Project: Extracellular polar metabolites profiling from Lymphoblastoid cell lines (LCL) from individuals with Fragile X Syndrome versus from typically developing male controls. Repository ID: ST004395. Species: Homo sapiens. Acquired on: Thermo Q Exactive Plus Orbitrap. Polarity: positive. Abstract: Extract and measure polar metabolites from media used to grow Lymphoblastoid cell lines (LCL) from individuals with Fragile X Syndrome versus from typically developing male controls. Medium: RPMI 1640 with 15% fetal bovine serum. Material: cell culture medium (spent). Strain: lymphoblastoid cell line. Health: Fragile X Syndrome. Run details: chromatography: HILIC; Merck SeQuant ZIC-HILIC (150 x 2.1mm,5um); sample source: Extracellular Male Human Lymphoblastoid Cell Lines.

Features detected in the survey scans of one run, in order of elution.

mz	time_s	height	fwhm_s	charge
159.092	140	9.3e4	26	-
584.260	140	9.1e4	10	-
257.128	140	9.1e4	7	-
287.081	140	7.7e4	14	-
132.056	140	5.5e4	9	-
117.091	140	5.0e4	7	-
167.118	140	4.8e4	12	-
267.180	141	4.2e5	9	-
585.269	141	2.2e5	9	-
353.090	141	2.1e5	12	-
289.248	141	2.1e5	6	-
304.248	141	1.6e5	9	-
198.185	141	1.3e5	10	-
180.174	141	8.8e4	6	-
272.106	141	8.6e4	16	-
468.307	141	5.4e4	7	-
188.107	141	4.9e4	10	-
211.180	141	4.0e4	30	-
432.310	143	3.7e5	7	1
414.299	143	3.2e5	9	1
343.295	143	2.0e5	9	-
333.144	143	2.0e5	7	-
450.320	143	1.7e5	7	-
211.144	143	1.3e5	7	-
231.149	143	9.3e4	19	-
686.230	143	8.2e4	14	-
208.169	143	7.2e4	6	-
193.143	143	6.9e4	6	-
147.101	143	5.9e4	12	-
321.090	143	5.1e4	6	-
390.284	143	4.8e4	10	-
297.190	144	1.7e5	7	-
318.227	144	1.6e5	7	-
314.216	144	1.4e5	9	-
371.227	144	1.0e5	6	-
327.201	146	2.5e5	7	-
212.164	146	2.4e5	7	-
533.325	146	1.5e5	6	-
321.101	146	1.2e5	7	-
393.209	146	8.3e4	7	-
253.164	147	3.8e5	7	-
229.154	147	2.6e5	6	-
306.263	147	2.0e5	7	-
230.175	147	1.3e5	9	-
220.042	147	9.6e4	6	-
403.425	147	9.4e4	13	-
349.183	147	7.7e4	7	-
140.107	147	6.7e4	132	-
103.076	147	6.0e4	20	-
285.200	147	4.7e4	13	-
279.091	149	3.7e5	9	1
163.075	149	2.7e5	7	-
162.091	149	2.3e5	7	-
862.276	149	2.3e5	7	-
133.086	149	2.2e5	10	-
89.060	149	2.0e5	25	-
261.130	149	1.9e5	7	-
192.159	149	1.7e5	6	-
325.121	149	1.6e5	6	-
907.335	149	1.6e5	7	-
305.157	149	1.5e5	6	-
320.243	149	1.4e5	6	-
198.149	149	1.1e5	7	-
572.143	149	1.0e5	6	-
316.248	149	1.0e5	6	-
453.342	149	9.6e4	6	-
120.081	149	9.3e4	48	-
396.153	149	7.8e4	7	-
297.101	149	7.6e4	6	-
255.159	149	5.9e4	6	-
156.102	149	4.9e4	81	-
261.105	149	4.8e4	23	-
121.076	149	4.6e4	13	-
133.101	149	4.6e4	103	-
510.169	150	4.1e5	7	-
288.216	150	2.1e5	6	-
284.206	150	2.0e5	9	-
256.175	150	2.0e5	6	-
271.165	150	1.3e5	6	-
177.113	150	9.7e4	91	-
279.116	150	8.7e4	17	-
163.123	150	8.1e4	7	-
189.113	150	5.7e4	48	-
152.107	150	5.6e4	20	-
174.112	150	5.4e4	61	-
228.123	150	5.0e4	19	-
188.128	150	4.9e4	47	-
198.112	150	4.8e4	133	-
258.079	152	1.2e5	9	-
232.108	152	1.2e5	12	-
307.086	152	5.1e4	17	-
231.206	152	4.5e4	6	-
274.201	153	1.4e5	13	-
120.102	153	8.5e4	87	-
192.138	153	7.2e4	44	-
126.091	153	7.2e4	109	-
111.067	153	5.6e4	126	-
217.104	154	1.2e5	16	-
240.180	154	1.2e5	17	-
242.284	154	1.2e5	20	-
